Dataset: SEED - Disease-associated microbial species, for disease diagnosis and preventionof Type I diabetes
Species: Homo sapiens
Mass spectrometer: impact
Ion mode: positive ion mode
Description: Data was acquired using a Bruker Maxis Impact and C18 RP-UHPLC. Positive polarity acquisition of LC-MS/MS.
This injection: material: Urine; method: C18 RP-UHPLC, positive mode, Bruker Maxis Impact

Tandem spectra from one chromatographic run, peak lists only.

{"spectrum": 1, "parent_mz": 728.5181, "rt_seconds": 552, "peaks": [[117.093,0.5],[389.262,0.7],[447.303,0.7],[505.348,0.7],[563.389,0.6],[724.989,1.3],[725.515,6.8],[725.852,8.1],[726.187,6.2],[726.520,3.3],[726.856,1.1],[728.518,100.0]]}

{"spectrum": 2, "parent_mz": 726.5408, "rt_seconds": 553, "peaks": [[117.094,24.3],[157.109,8.6],[175.139,17.9],[186.128,7.1],[233.181,9.3],[313.208,8.2],[331.217,9.0],[337.114,19.0],[389.262,21.5],[447.305,30.1],[448.310,7.4],[505.348,25.8],[506.351,7.8],[563.390,23.3],[621.434,14.9],[679.475,11.4],[680.486,10.7],[723.414,17.1],[724.423,15.6],[724.485,100.0],[724.988,80.0]]}

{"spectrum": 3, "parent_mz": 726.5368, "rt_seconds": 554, "peaks": [[99.083,16.3],[115.080,17.0],[117.094,34.1],[157.108,26.5],[175.137,32.0],[186.128,16.4],[233.181,13.5],[331.220,20.3],[337.116,53.6],[389.260,43.0],[447.304,45.6],[505.349,49.1],[563.393,38.9],[621.434,34.9],[679.480,34.1],[723.411,21.2],[724.427,20.4],[724.486,100.0],[724.989,72.3]]}

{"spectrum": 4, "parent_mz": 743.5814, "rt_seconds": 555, "peaks": [[99.083,2.3],[115.079,3.1],[117.095,4.6],[157.107,2.1],[157.125,1.7],[175.139,4.4],[186.128,4.0],[226.959,1.7],[233.181,3.5],[255.166,1.6],[313.206,1.8],[331.219,2.0],[389.265,5.3],[447.307,7.8],[505.349,5.8],[563.390,3.6],[621.432,3.7],[679.480,3.4],[706.479,3.3],[725.516,9.6],[725.853,11.8],[726.187,4.7],[737.519,2.9],[740.510,1.9],[740.580,2.0],[741.502,2.2],[741.576,1.8],[743.583,100.0]]}

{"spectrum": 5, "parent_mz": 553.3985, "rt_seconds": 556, "peaks": [[173.159,1.1],[495.316,1.0],[550.512,1.5],[550.643,2.4],[551.359,3.0],[551.497,1.2],[551.646,1.2],[551.837,1.2],[553.397,100.0]]}

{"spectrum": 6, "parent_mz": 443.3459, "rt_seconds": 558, "peaks": [[259.039,4.6],[315.104,9.4],[389.181,7.0],[441.329,7.7],[443.345,100.0]]}

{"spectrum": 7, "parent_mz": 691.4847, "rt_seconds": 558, "peaks": [[101.062,1.9],[158.968,1.9],[226.959,4.7],[337.115,3.3],[658.444,2.5],[658.941,1.9],[687.967,3.7],[688.472,4.6],[688.987,2.5],[689.480,8.4],[689.533,21.0],[691.482,100.0]]}

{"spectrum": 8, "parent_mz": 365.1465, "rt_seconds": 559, "peaks": [[90.979,21.2],[105.038,2.9],[158.968,14.4],[161.024,3.3],[226.962,4.0],[243.104,4.9],[300.896,5.1],[365.146,100.0]]}

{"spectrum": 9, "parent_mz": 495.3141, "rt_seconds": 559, "peaks": [[90.979,7.9],[158.970,18.7],[226.956,13.5],[360.861,4.7],[493.344,7.5],[495.313,100.0]]}

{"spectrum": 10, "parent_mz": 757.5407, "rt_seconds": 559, "peaks": [[115.079,0.5],[117.094,1.4],[175.142,0.6],[186.128,0.8],[226.957,0.9],[337.117,0.7],[365.145,0.6],[445.246,1.6],[447.305,0.5],[505.349,0.7],[563.393,0.9],[621.436,0.9],[622.437,0.5],[727.511,2.4],[728.012,1.8],[728.519,5.7],[729.018,2.8],[729.501,0.6],[737.518,1.0],[754.009,3.6],[754.295,0.5],[754.521,3.8],[755.002,1.3],[755.528,2.1],[756.033,1.1],[757.541,100.0]]}

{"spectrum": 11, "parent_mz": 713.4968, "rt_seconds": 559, "peaks": [[87.047,1.8],[115.079,1.4],[175.138,1.2],[351.239,1.0],[371.260,1.0],[389.261,1.4],[399.226,1.0],[409.276,1.5],[438.292,1.5],[447.302,2.3],[505.352,1.7],[525.352,0.9],[563.395,1.5],[583.408,0.9],[621.434,2.0],[679.473,1.5],[680.455,1.0],[690.488,2.8],[690.991,2.7],[691.483,1.2],[709.984,2.4],[710.439,1.8],[710.480,3.1],[710.985,1.5],[711.426,1.2],[711.483,1.9],[711.554,2.4],[713.494,100.0]]}

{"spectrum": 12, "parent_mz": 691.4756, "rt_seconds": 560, "peaks": [[216.928,4.5],[226.958,7.0],[337.111,4.7],[365.143,2.6],[687.967,3.7],[688.466,5.9],[688.956,2.6],[689.471,13.1],[689.533,31.4],[691.480,100.0]]}

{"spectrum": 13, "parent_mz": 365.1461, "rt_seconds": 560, "peaks": [[90.979,23.2],[105.037,4.5],[158.969,21.3],[161.023,3.8],[226.957,4.6],[243.106,10.5],[300.891,3.3],[363.223,3.0],[365.146,100.0]]}

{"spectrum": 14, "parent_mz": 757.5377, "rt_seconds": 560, "peaks": [[117.093,1.0],[175.138,0.8],[233.182,0.6],[389.259,1.0],[445.241,0.7],[447.305,0.7],[505.348,0.8],[563.386,0.7],[679.480,0.7],[727.512,0.8],[728.520,1.2],[737.527,0.5],[754.005,0.8],[754.518,1.2],[755.528,1.0],[757.540,100.0]]}

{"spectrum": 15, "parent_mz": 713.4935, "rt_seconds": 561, "peaks": [[81.033,0.7],[115.077,0.6],[117.095,1.4],[157.128,0.9],[175.138,0.6],[186.126,0.7],[313.210,0.8],[380.262,0.7],[389.249,0.7],[399.220,0.8],[438.295,0.8],[447.308,0.6],[467.315,0.8],[467.826,0.7],[505.350,0.9],[563.386,0.9],[621.430,0.9],[679.479,0.9],[680.474,0.7],[690.487,3.1],[690.992,2.1],[691.497,1.2],[709.983,1.9],[710.478,2.1],[710.991,1.5],[711.504,1.2],[711.560,1.2],[713.492,100.0]]}

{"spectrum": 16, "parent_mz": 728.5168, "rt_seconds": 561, "peaks": [[725.406,1.9],[725.517,85.3],[725.695,1.2],[725.852,100.0],[725.987,1.4],[726.070,1.6],[726.187,71.2],[726.278,1.1],[726.519,32.9],[726.854,14.3],[726.997,1.6],[728.517,36.5]]}

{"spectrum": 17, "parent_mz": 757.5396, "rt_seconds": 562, "peaks": [[117.094,0.7],[175.138,0.5],[447.305,0.8],[505.347,0.9],[563.389,0.8],[621.436,0.7],[754.012,0.6],[757.540,100.0]]}

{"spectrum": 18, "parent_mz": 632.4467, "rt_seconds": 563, "peaks": [[90.980,3.0],[158.968,9.5],[226.960,16.1],[322.878,2.6],[365.149,1.7],[429.298,2.0],[564.434,1.7],[629.458,3.9],[629.503,7.7],[630.434,2.8],[630.505,2.7],[630.937,2.6],[632.447,100.0]]}

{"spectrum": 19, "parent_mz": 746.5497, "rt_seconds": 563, "peaks": [[99.081,9.1],[117.094,30.0],[157.107,10.8],[157.126,10.6],[175.138,17.8],[233.181,13.2],[313.209,11.9],[331.218,9.9],[371.247,11.2],[389.262,28.0],[390.263,7.5],[447.302,22.2],[505.349,23.6],[506.353,9.6],[563.395,25.1],[621.429,14.0],[679.475,17.2],[713.493,37.8],[713.995,46.9],[714.506,12.0],[725.514,88.2],[725.853,100.0],[726.186,80.9],[726.519,30.3],[726.853,12.0],[737.517,13.7],[743.551,10.6],[744.521,10.1]]}

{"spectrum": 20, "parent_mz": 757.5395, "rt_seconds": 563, "peaks": [[117.094,0.6],[389.263,0.5],[447.306,0.7],[505.347,0.6],[563.391,0.8],[757.540,100.0]]}

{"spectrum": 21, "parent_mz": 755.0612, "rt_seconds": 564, "peaks": [[117.094,45.9],[157.111,21.8],[175.139,62.5],[186.130,52.4],[215.150,23.4],[233.182,48.5],[244.173,19.0],[313.204,29.8],[331.221,20.9],[389.261,74.0],[390.267,18.9],[429.291,17.8],[447.306,100.0],[448.312,18.5],[505.353,76.8],[506.350,29.5],[563.391,83.1],[564.400,37.1],[621.437,75.1],[679.477,66.5],[680.477,22.3],[737.525,38.9],[751.546,17.8],[752.540,27.6],[753.510,59.5]]}

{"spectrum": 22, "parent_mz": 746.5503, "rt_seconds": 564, "peaks": [[115.078,8.7],[117.094,30.3],[157.110,8.6],[157.126,18.6],[175.139,19.3],[186.131,17.4],[226.960,8.6],[233.179,12.4],[313.209,10.6],[331.216,10.6],[389.260,28.4],[447.303,40.7],[448.311,8.9],[505.346,35.9],[563.389,29.8],[619.420,8.4],[621.439,21.7],[679.481,19.4],[680.482,11.0],[713.493,29.7],[713.995,15.0],[714.504,8.9],[725.517,100.0],[725.852,97.6],[726.186,54.4],[726.526,34.3],[726.858,9.1],[737.523,20.4]]}

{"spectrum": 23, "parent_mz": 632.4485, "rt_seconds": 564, "peaks": [[158.969,9.8],[226.957,15.4],[337.111,3.0],[362.939,2.6],[629.423,2.8],[629.503,4.9],[630.432,4.8],[630.948,3.8],[632.448,100.0]]}

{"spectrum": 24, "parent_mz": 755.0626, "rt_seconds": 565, "peaks": [[99.083,20.8],[117.094,86.8],[157.108,33.1],[157.127,23.3],[175.138,43.5],[186.129,45.9],[233.180,38.8],[313.205,24.6],[331.220,34.6],[389.259,80.4],[390.265,18.9],[447.304,100.0],[448.309,25.2],[505.346,94.2],[506.354,22.0],[563.390,86.9],[564.398,27.6],[621.434,63.6],[622.438,28.3],[679.476,54.4],[680.475,20.2],[737.522,39.2],[738.520,25.1],[751.531,23.1],[752.528,20.8],[753.505,35.2]]}

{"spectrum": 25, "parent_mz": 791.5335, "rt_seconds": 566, "peaks": [[226.958,1.1],[365.145,3.4],[756.531,6.0],[757.032,4.9],[757.401,1.2],[757.539,100.0],[757.916,1.8],[758.040,87.4],[758.300,1.1],[758.542,54.7],[759.045,16.2],[759.549,5.6],[760.054,1.9],[765.534,1.1],[789.603,1.0]]}

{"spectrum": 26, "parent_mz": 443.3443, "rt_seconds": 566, "peaks": [[179.078,4.8],[240.923,3.8],[315.107,5.3],[333.114,3.0],[389.183,4.6],[441.334,6.3],[443.346,100.0]]}

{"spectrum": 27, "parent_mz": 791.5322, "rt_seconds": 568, "peaks": [[337.114,1.1],[365.147,5.5],[725.842,1.0],[748.532,1.4],[756.526,15.7],[756.960,1.4],[757.032,9.8],[757.255,1.2],[757.537,100.0],[757.840,1.0],[758.040,84.0],[758.542,49.4],[759.041,17.8],[759.544,3.2],[766.516,1.0],[787.560,2.2],[788.064,2.5],[788.534,1.3],[788.577,1.0],[789.144,1.1],[789.534,1.2],[789.589,1.9]]}

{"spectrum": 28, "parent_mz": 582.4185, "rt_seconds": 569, "peaks": [[158.970,0.8],[173.155,0.6],[240.924,1.0],[267.163,1.3],[308.918,0.5],[322.878,0.6],[330.894,1.8],[337.111,1.1],[348.910,0.9],[365.143,0.5],[398.881,0.6],[416.895,0.5],[579.419,1.1],[579.456,1.2],[580.419,1.9],[580.475,0.9],[580.694,0.6],[582.418,100.0]]}

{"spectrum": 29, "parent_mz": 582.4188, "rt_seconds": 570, "peaks": [[158.969,0.5],[173.162,0.8],[240.928,1.1],[267.163,1.2],[330.897,0.9],[337.108,0.6],[398.886,0.7],[579.463,0.7],[580.436,0.9],[580.464,1.4],[582.420,100.0]]}

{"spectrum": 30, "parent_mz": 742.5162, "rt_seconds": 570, "peaks": [[87.046,0.9],[115.077,1.1],[117.095,2.0],[175.136,1.2],[186.130,1.0],[215.152,0.8],[226.959,1.0],[313.204,0.9],[389.267,1.5],[438.806,1.0],[447.304,2.6],[496.850,1.0],[505.343,1.3],[563.396,1.1],[621.432,2.1],[678.627,1.1],[679.477,2.5],[719.515,1.9],[720.011,2.0],[725.512,5.5],[725.853,4.0],[726.186,1.3],[737.519,1.3],[738.526,1.2],[739.526,2.0],[739.594,1.7],[740.555,0.9],[742.516,100.0]]}

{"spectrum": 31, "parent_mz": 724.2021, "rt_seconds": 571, "peaks": [[117.094,6.8],[337.110,4.9],[371.249,6.1],[380.249,5.3],[389.262,8.4],[409.280,11.5],[438.302,10.1],[447.309,5.8],[467.324,16.8],[496.342,10.6],[496.845,6.9],[505.344,8.1],[525.369,6.5],[525.867,6.2],[554.393,7.3],[563.392,6.9],[612.931,4.9],[621.444,8.5],[679.480,5.7],[720.422,4.9],[720.500,52.2],[720.901,6.5],[721.003,100.0],[721.504,53.6],[722.004,23.2],[722.509,10.9]]}

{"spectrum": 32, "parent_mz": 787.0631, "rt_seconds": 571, "peaks": [[117.093,1.0],[175.134,0.8],[233.186,0.8],[365.146,2.3],[447.308,0.8],[563.389,0.7],[756.529,4.3],[757.035,3.1],[757.536,11.2],[758.042,6.6],[758.542,2.4],[783.601,1.5],[783.792,0.7],[784.535,1.2],[784.624,1.0],[785.563,3.8],[787.063,100.0]]}

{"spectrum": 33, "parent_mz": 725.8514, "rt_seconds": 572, "peaks": [[117.093,1.0],[175.137,0.7],[186.130,0.7],[351.234,0.6],[380.255,0.9],[389.258,1.0],[409.278,1.1],[409.781,0.8],[438.297,1.8],[438.802,0.8],[447.304,1.3],[467.324,1.3],[467.822,1.0],[496.345,1.3],[496.842,1.0],[505.355,0.7],[525.366,1.2],[554.384,1.1],[563.395,0.6],[583.411,0.7],[679.481,0.8],[722.503,0.7],[723.481,0.6],[725.852,100.0]]}

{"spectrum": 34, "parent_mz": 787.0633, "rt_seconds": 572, "peaks": [[447.306,0.9],[563.393,0.9],[621.434,0.8],[756.533,1.3],[757.033,0.8],[757.537,2.3],[758.044,1.6],[758.534,0.8],[783.542,0.8],[783.605,0.8],[785.558,1.9],[787.062,100.0]]}

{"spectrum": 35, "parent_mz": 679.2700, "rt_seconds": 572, "peaks": [[226.957,1.8],[337.113,49.1],[338.117,10.9],[339.120,1.5],[365.146,100.0],[366.149,22.3],[367.150,4.0],[676.977,1.4],[677.481,5.8]]}

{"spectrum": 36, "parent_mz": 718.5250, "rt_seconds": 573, "peaks": [[117.094,50.0],[157.109,38.9],[175.138,40.5],[186.130,24.1],[226.956,23.9],[313.209,32.9],[330.896,37.5],[351.233,26.0],[380.256,57.9],[389.263,36.8],[409.277,78.2],[409.780,27.1],[429.293,26.9],[438.300,91.4],[438.798,37.7],[447.306,51.8],[467.319,68.0],[496.344,100.0],[496.844,28.3],[505.345,34.9],[525.365,59.1],[525.869,31.5],[554.386,65.1],[563.388,29.6],[679.491,37.3],[715.498,32.4],[715.543,26.6],[716.500,24.6]]}

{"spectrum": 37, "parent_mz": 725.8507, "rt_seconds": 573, "peaks": [[186.129,0.5],[313.209,0.6],[351.234,0.7],[371.255,0.5],[380.256,0.8],[389.260,0.5],[409.282,1.2],[409.786,0.6],[438.298,1.9],[447.305,1.5],[467.320,1.6],[467.820,0.7],[496.343,1.2],[496.849,0.6],[505.346,0.8],[525.364,1.3],[554.387,0.5],[563.390,0.8],[621.430,0.7],[679.479,1.4],[725.851,100.0]]}

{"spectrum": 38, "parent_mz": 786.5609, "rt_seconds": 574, "peaks": [[175.138,0.6],[447.306,0.7],[505.347,0.8],[563.391,0.6],[621.436,0.5],[679.479,0.6],[786.561,100.0]]}

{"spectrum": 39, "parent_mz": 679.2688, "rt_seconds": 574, "peaks": [[226.959,2.1],[337.114,49.7],[338.117,13.2],[339.117,1.1],[365.146,100.0],[366.150,24.1],[367.149,3.7],[676.495,1.1],[676.978,1.2],[677.479,3.5]]}

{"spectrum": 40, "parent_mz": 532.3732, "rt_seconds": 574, "peaks": [[158.968,5.4],[337.112,5.8],[529.387,7.2],[530.388,7.1],[532.373,100.0]]}

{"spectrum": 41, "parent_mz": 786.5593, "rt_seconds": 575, "peaks": [[117.094,0.6],[175.137,0.5],[186.130,0.5],[389.261,0.6],[447.305,0.7],[505.347,0.8],[563.391,0.6],[621.434,0.6],[786.560,100.0]]}

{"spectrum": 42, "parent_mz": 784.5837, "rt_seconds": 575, "peaks": [[117.094,98.4],[157.107,36.5],[157.126,44.8],[175.138,66.8],[186.129,54.9],[233.181,26.6],[273.192,22.9],[313.207,40.8],[331.217,33.2],[365.149,41.6],[371.252,24.5],[389.262,85.8],[447.304,100.0],[448.307,28.4],[505.347,98.2],[506.355,31.0],[563.389,87.4],[564.396,32.0],[621.430,88.9],[622.438,33.4],[679.474,80.3],[680.482,29.0],[725.858,31.0],[737.522,59.4],[782.530,21.7]]}

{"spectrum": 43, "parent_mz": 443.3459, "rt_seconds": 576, "peaks": [[179.072,2.7],[259.046,2.7],[333.119,4.4],[389.173,3.1],[441.336,4.5],[443.344,100.0]]}

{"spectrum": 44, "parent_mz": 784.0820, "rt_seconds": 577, "peaks": [[115.078,18.3],[117.093,55.2],[157.108,28.1],[157.126,23.0],[175.138,44.2],[186.129,54.1],[233.181,35.8],[313.208,23.6],[331.217,20.0],[365.144,17.4],[371.250,18.5],[389.258,50.5],[390.265,22.3],[447.304,98.2],[448.308,23.3],[505.347,100.0],[506.350,24.1],[563.391,61.0],[564.397,29.2],[621.435,69.2],[622.438,32.9],[679.477,66.3],[680.483,17.6],[725.530,18.7],[725.854,22.6],[737.520,42.7],[738.531,16.7]]}

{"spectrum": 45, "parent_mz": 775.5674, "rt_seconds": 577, "peaks": [[99.082,21.0],[115.078,21.8],[117.094,66.8],[157.107,23.8],[157.126,25.3],[175.138,54.7],[186.130,20.5],[233.181,41.6],[313.209,29.7],[331.219,33.3],[389.260,67.9],[390.263,19.2],[447.304,100.0],[448.305,21.0],[505.350,79.4],[506.350,22.8],[563.390,79.2],[621.438,55.6],[679.474,71.0],[680.485,23.7],[726.519,18.7],[737.512,40.1],[742.516,17.5],[771.531,17.9],[772.038,71.3],[772.541,68.4],[773.049,29.4],[773.543,20.1]]}

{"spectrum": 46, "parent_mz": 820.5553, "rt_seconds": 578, "peaks": [[785.547,7.2],[786.053,5.5],[786.434,1.3],[786.559,100.0],[787.062,87.9],[787.438,1.5],[787.563,51.3],[788.063,16.9],[788.564,5.4],[789.075,1.4],[803.251,1.2],[816.638,2.3],[817.645,2.2]]}

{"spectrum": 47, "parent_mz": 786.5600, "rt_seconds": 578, "peaks": [[389.263,0.5],[447.304,0.7],[505.347,0.6],[563.391,0.6],[786.560,100.0]]}

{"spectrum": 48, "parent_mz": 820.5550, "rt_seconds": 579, "peaks": [[785.555,9.9],[786.055,6.3],[786.400,1.6],[786.561,100.0],[787.062,90.6],[787.564,49.8],[788.066,20.3],[788.565,5.5],[789.070,1.6],[802.908,1.0],[816.584,1.6],[816.645,6.2],[817.082,1.3],[817.579,1.2],[817.647,4.4]]}

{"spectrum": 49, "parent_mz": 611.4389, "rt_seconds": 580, "peaks": [[90.981,0.7],[117.095,0.8],[158.967,0.9],[173.158,1.0],[226.957,1.2],[267.173,0.9],[337.113,2.9],[402.831,0.6],[423.372,1.9],[608.173,1.1],[608.418,1.0],[609.416,0.6],[609.771,0.6],[611.440,100.0]]}

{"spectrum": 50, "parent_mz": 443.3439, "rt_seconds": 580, "peaks": [[179.075,3.5],[233.085,6.5],[262.875,3.0],[389.177,6.1],[441.303,3.1],[443.346,100.0]]}

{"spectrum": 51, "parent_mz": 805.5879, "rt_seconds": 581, "peaks": [[99.083,8.9],[115.079,13.2],[117.095,29.0],[157.109,19.2],[157.127,11.9],[175.137,22.5],[186.129,16.5],[215.149,7.5],[233.179,7.1],[313.204,9.3],[331.218,9.1],[389.262,24.7],[447.303,24.9],[505.346,23.5],[506.351,7.1],[563.390,21.7],[564.393,8.1],[621.437,17.6],[679.477,17.1],[737.520,14.2],[771.536,13.9],[772.039,15.1],[772.530,7.5],[795.560,8.5],[802.907,73.2],[803.242,100.0],[803.575,83.9],[803.912,41.6]]}
